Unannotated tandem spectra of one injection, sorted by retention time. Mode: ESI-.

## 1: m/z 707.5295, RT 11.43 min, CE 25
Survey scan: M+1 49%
157.092 25
159.007 25
301.235 100
422.885 30
483.332 25
599.151 30

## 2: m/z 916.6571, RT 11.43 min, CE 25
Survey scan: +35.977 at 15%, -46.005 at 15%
101.850 3
112.984 4
301.217 3
302.058 2
306.068 2
332.270 3
587.860 2
780.575 3
916.659 100

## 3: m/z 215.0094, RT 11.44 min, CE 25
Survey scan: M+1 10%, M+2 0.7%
214.961 1
214.970 1
215.009 100
215.048 1
215.058 1
215.128 1

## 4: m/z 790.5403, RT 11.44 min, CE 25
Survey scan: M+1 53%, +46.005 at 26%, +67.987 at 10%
78.958 7
140.011 6
196.038 5
229.195 7
255.203 5
255.233 81
281.250 6
283.269 88
327.233 100
329.249 15
480.310 24
703.523 8
730.576 72
790.531 57

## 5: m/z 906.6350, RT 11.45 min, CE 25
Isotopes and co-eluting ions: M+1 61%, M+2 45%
94.894 1
102.930 1
279.233 2
301.200 2
301.241 2
311.295 2
770.570 3
906.635 100

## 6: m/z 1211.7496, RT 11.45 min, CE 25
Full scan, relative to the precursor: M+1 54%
78.958 27
152.995 100
279.232 41
301.204 7
305.249 16
415.225 24
433.237 50
459.252 8
721.482 18
1211.752 72

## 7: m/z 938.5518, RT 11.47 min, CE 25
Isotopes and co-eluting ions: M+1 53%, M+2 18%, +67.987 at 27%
112.985 13
171.050 4
283.243 21
301.206 7
301.239 8
327.233 70
355.241 5
474.340 6
478.016 4
492.347 18
602.005 4
802.577 100
844.703 5
870.559 7

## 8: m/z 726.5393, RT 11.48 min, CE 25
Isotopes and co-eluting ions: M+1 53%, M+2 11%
100.933 6
115.920 100
158.975 79
279.233 33
281.249 32
462.301 5
726.546 19

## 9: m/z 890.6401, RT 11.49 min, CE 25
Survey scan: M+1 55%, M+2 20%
98.959 4
98.967 1
890.639 100

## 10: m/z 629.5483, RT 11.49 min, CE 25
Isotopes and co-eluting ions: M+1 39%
103.916 27
207.997 32
301.219 100
419.743 31
445.961 31

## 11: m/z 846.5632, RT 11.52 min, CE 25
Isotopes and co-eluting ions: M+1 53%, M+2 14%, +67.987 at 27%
281.248 56
295.264 11
297.280 17
331.264 100
446.303 4
464.314 13
778.575 56
786.603 51

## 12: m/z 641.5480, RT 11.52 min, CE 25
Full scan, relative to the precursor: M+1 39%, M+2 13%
301.221 100
353.966 29
455.972 30
472.018 30
638.331 31

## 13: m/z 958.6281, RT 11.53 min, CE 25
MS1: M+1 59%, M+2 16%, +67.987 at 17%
890.640 100

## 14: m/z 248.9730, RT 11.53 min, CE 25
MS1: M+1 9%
112.985 2
248.973 100

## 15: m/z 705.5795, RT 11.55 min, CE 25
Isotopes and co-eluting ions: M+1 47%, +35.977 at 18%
301.206 100
301.239 99
301.978 52
491.652 62

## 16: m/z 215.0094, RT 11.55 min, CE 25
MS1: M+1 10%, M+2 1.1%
214.961 1
214.970 1
215.009 100
215.058 1
215.128 1

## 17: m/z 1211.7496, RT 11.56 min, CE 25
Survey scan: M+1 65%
78.958 21
152.995 100
279.232 43
281.249 6
301.228 13
305.248 15
415.223 24
433.236 38
441.241 9
459.257 6
695.457 5
721.481 20
1023.562 5
1211.747 80

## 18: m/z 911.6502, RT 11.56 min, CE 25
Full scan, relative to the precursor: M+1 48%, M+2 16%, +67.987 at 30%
112.985 100
301.205 7
301.243 6
783.642 20
851.640 6

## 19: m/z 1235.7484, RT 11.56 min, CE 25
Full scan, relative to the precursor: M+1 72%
78.958 18
110.947 5
152.995 100
229.178 5
279.233 32
281.248 12
301.212 5
327.235 6
415.224 16
433.236 23
481.235 7
663.209 6
745.487 8
1235.747 52

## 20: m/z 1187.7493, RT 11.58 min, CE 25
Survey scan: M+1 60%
78.958 24
152.995 100
171.005 4
279.233 50
280.236 5
281.248 19
415.226 23
417.240 5
433.236 42
434.240 4
435.249 11
695.467 8
697.481 20
1187.749 66

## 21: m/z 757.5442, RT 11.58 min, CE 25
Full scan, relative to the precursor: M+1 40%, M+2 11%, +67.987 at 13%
95.031 23
112.985 82
168.043 67
168.061 36
227.776 26
283.265 38
301.235 100
327.233 66
346.681 30
519.555 25

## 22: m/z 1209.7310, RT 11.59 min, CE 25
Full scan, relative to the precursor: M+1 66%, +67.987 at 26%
78.958 8
152.995 39
279.234 23
281.247 11
301.216 8
375.298 2
415.227 11
433.237 4
591.212 12
593.229 5
771.525 4
853.444 3
855.453 11
1209.732 100

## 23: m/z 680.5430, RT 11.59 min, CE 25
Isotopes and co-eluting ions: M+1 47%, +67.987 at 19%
112.985 100
185.036 5
231.765 6
248.041 6
315.043 6
466.312 6
501.438 6
595.917 7

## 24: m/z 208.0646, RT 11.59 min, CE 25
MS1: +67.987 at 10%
164.107 4
208.064 100

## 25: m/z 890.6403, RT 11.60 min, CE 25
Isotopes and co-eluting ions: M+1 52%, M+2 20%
98.959 4
98.967 1
222.653 1
890.640 100

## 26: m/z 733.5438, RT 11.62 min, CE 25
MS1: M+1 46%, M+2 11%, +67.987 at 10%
255.232 100
256.237 26
331.264 49
445.973 21
684.232 30

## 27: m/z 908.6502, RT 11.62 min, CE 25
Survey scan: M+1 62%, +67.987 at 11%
100.960 4
227.157 1
301.206 1
301.240 1
513.180 1
655.303 1
848.638 1
908.650 100

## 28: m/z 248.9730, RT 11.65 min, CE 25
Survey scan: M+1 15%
112.985 3
154.973 1
248.973 100

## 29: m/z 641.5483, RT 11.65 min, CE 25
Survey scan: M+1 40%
110.938 42
197.221 41
301.203 49
301.237 100
515.615 44

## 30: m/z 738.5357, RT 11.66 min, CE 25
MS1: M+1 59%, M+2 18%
100.933 6
115.920 100
158.975 77
301.210 5
303.232 11

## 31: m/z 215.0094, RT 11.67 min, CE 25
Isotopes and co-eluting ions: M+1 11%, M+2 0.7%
214.961 1
214.970 1
215.009 100
215.048 1
215.058 1
215.128 1

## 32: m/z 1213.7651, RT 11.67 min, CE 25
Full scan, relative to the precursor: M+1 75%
78.958 22
152.995 100
171.006 5
279.233 41
280.237 5
301.204 5
301.243 6
307.264 13
415.226 21
433.236 25
461.267 9
695.465 7
723.497 12
1213.766 63

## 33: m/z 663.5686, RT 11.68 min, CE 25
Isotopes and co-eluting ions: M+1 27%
83.992 13
84.008 100
301.204 17
301.238 28
578.554 45

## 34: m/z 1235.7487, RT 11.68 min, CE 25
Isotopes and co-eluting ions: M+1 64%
78.958 22
106.891 7
152.995 100
171.006 6
229.180 6
279.232 39
307.267 7
415.225 17
433.236 29
434.242 6
435.251 11
745.486 9
881.467 7
1235.751 81

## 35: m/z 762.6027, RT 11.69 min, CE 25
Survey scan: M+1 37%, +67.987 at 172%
255.233 100
283.244 10
327.233 24
452.278 5
702.580 28

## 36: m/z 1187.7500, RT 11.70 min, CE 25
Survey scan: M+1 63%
78.958 26
152.995 100
171.005 5
279.233 52
280.236 4
281.248 22
415.226 25
417.240 7
433.236 51
435.250 11
489.263 4
695.465 8
697.481 25
1187.748 67

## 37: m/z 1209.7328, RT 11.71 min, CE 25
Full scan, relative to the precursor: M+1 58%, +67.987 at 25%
78.958 4
152.995 37
279.233 25
281.247 14
301.234 5
415.224 7
417.244 3
433.238 5
591.209 13
771.519 6
855.464 9
929.477 3
947.496 3
1209.729 100

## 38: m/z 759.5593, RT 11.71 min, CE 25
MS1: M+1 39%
269.253 22
281.249 100
282.253 55
283.264 41
284.269 36
295.264 97
296.267 75
297.280 19
301.203 29
301.243 34
309.280 67
310.284 30
331.266 43
633.676 19

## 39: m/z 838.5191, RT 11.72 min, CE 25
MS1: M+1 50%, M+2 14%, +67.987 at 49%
255.233 100
283.265 9
301.211 6
303.233 6
464.314 9
702.544 96
751.527 8
770.533 19

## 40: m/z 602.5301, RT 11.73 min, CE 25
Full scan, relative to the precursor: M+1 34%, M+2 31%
81.914 45
301.209 100
301.245 79
305.926 42
491.161 48
494.270 48

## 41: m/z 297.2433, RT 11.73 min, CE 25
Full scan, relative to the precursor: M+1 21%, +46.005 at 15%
253.215 3
297.243 100

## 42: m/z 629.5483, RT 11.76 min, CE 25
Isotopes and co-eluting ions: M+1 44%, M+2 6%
123.898 43
168.048 59
301.230 100
460.414 47
536.658 48

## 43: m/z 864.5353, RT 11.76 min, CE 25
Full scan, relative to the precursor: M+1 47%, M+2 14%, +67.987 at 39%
281.248 93
283.263 5
333.280 6
464.314 9
728.559 100
796.552 19

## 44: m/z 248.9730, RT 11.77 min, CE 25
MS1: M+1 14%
112.985 2
248.973 100

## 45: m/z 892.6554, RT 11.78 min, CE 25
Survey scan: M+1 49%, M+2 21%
110.952 1
194.995 1
223.158 1
301.227 2
311.899 1
669.096 1
775.514 1
832.602 1
892.656 100

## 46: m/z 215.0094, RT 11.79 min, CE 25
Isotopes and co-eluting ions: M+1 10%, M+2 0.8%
214.961 1
215.009 100
215.048 1
215.058 1
215.128 1

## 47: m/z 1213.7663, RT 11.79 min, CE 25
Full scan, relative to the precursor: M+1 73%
78.958 25
152.995 100
279.233 48
301.236 5
307.264 18
415.224 22
433.236 47
435.247 4
443.257 5
461.269 5
723.500 25
1213.768 63

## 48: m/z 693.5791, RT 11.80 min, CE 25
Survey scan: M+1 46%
87.655 22
96.868 23
99.523 26
112.984 100
301.236 56

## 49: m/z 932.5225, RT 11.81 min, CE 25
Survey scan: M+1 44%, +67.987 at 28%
96.040 4
112.985 23
281.135 4
281.248 90
464.314 10
544.793 4
728.560 100
796.548 17
807.182 4

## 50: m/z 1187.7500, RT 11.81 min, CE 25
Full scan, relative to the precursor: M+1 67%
78.958 24
152.995 100
171.006 5
279.233 50
280.236 5
281.248 18
415.225 22
417.241 7
433.236 48
434.241 5
435.251 11
695.463 6
697.481 24
1187.749 64

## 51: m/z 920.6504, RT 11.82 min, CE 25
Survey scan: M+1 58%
133.835 1
165.140 1
301.209 3
303.233 2
860.647 2
920.652 100

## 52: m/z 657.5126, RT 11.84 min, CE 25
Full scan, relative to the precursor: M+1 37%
85.074 16
251.850 17
255.233 100
301.224 39
391.146 16
461.391 15
611.582 28

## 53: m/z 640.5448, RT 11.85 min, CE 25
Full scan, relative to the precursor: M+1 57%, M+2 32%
103.988 47
110.945 48
128.988 50
197.225 57
301.207 100
301.240 62

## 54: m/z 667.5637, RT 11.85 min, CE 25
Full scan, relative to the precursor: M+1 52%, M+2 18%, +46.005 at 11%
115.920 43
168.058 7
301.209 19
340.127 7
351.067 6
355.160 16
371.149 7
411.185 100
456.473 8
585.019 7

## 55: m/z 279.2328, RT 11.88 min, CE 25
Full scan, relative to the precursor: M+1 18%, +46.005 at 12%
279.125 4
279.163 5
279.204 2
279.233 100

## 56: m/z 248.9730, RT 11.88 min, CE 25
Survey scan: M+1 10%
248.911 1
248.973 100
249.035 1
249.150 1

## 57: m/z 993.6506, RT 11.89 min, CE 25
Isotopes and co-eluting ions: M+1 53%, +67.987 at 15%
112.985 100
180.973 10
301.219 5
797.654 26

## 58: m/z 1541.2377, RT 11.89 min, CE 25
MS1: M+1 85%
281.248 100
464.315 9
728.560 73

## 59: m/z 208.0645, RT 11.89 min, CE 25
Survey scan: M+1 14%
90.086 2
144.909 2
164.107 4
181.778 2
208.064 100

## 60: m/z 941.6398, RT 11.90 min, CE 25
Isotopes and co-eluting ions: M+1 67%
128.959 12
129.018 9
797.655 100

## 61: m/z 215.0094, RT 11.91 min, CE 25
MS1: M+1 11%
214.961 1
215.009 100
215.048 1
215.058 1
215.127 1

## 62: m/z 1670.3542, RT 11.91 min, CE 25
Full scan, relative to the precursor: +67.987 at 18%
78.958 5
168.042 8
797.655 100
798.658 93

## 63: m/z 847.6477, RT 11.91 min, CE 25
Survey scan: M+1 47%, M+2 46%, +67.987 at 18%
168.042 8
797.655 100

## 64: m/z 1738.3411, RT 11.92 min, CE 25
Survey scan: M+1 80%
112.985 100
301.223 7
797.653 73

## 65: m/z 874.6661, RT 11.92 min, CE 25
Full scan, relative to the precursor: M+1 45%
144.895 11
168.043 15
286.166 11
301.202 15
301.241 25
327.233 15
356.071 9
797.653 100
874.662 38

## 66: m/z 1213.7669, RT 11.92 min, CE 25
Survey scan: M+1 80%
78.958 24
131.822 4
152.995 100
279.233 48
281.248 7
305.249 5
307.265 18
415.226 22
433.234 47
435.249 6
461.273 5
489.264 5
723.504 22
1213.767 68

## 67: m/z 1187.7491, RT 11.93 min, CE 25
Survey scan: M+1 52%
78.958 27
152.995 100
279.233 53
280.236 5
281.248 21
415.226 26
417.241 7
433.236 53
434.241 4
435.252 13
489.264 5
695.462 7
697.481 29
1187.750 71

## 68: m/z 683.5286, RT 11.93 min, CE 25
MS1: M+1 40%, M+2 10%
104.946 23
115.020 87
168.056 29
178.818 25
255.233 100
281.249 95
301.228 81
529.942 28
637.591 56

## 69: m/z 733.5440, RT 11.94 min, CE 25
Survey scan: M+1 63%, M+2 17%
113.119 17
282.252 32
283.262 48
301.218 53
303.232 100
524.666 18

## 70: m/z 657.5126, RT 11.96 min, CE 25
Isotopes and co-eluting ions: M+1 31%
106.981 17
255.232 56
301.228 100
387.733 16
482.948 15
562.607 15

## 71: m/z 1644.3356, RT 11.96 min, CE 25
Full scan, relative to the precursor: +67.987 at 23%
78.958 5
168.042 7
771.639 100
797.655 100

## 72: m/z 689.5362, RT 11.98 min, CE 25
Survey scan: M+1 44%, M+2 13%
76.921 28
110.950 29
301.219 100
302.086 25
370.371 31

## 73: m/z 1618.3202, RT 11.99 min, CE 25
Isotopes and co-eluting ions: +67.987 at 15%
168.042 4
771.639 100

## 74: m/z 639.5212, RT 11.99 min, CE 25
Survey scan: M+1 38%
168.204 47
271.126 38
301.231 100
360.807 47
460.342 39

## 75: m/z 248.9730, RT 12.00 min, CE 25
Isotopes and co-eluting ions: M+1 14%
112.985 1
248.973 100

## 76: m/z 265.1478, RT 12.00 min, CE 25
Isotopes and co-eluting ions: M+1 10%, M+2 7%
96.959 6
265.148 100

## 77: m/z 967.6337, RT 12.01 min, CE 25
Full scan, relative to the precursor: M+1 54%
112.985 100
180.972 12
301.234 5
771.640 23

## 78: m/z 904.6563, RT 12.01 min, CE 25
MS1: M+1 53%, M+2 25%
81.111 2
301.206 3
301.244 3
904.658 100

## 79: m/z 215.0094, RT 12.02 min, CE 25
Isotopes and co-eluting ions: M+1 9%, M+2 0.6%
214.961 1
215.009 100
215.059 1
215.128 1

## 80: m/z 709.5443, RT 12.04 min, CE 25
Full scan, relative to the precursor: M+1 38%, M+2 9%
117.036 6
152.821 4
281.248 100
301.217 13
399.294 5
663.620 6

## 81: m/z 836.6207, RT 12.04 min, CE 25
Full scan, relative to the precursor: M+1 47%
89.023 15
101.023 19
113.024 8
119.034 8
283.264 24
284.268 11
419.256 10
618.582 30
620.593 11
749.509 18
776.636 14
798.646 100
800.651 48
836.628 75

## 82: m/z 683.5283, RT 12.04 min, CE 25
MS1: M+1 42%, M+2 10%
181.778 12
203.886 13
255.232 66
281.249 100
301.224 44
505.322 22
637.595 27

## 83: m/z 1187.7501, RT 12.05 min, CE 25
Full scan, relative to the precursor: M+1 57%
78.958 21
152.995 100
171.005 4
279.233 50
280.237 6
281.248 21
415.226 24
417.240 7
433.236 50
434.240 7
435.250 10
695.461 7
697.481 23
1187.748 65

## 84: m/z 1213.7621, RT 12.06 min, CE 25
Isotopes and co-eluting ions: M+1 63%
78.958 18
151.052 5
152.995 100
279.233 46
301.242 9
307.265 10
415.226 16
433.235 34
435.252 5
443.255 5
461.267 5
723.494 16
863.413 5
1213.763 62

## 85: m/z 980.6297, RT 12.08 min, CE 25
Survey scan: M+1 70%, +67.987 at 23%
112.985 100
180.973 12
301.213 6
798.641 10

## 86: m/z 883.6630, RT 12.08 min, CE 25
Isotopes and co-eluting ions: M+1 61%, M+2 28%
84.008 13
89.023 7
96.959 8
101.023 8
168.043 10
618.586 11
798.644 32
823.671 100

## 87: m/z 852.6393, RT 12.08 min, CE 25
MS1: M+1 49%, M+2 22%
255.232 4
281.249 5
303.233 5
329.248 6
792.543 9
806.633 100

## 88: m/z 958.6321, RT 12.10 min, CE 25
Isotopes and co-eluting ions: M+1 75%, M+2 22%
102.956 6
115.920 100
158.975 78
301.207 5

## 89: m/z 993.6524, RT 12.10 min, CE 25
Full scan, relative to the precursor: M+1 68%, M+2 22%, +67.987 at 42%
112.985 100
180.973 13
194.049 6
301.239 6
797.654 22

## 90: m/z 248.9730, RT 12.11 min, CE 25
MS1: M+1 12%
112.985 5
154.973 1
248.973 100

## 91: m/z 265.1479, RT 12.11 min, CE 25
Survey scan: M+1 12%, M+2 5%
96.959 6
265.148 100

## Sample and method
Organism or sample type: Mus musculus
MS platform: Thermo Q Exactive Plus Orbitrap
Study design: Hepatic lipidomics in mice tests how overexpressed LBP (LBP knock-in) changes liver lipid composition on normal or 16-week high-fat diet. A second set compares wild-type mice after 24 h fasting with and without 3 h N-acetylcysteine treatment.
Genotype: wild type
Treatment: 24 h fasting then N-acetylcysteine
Material: liver
Time: 3 h NAC
Method: negative mode, reversed phase C18
Project: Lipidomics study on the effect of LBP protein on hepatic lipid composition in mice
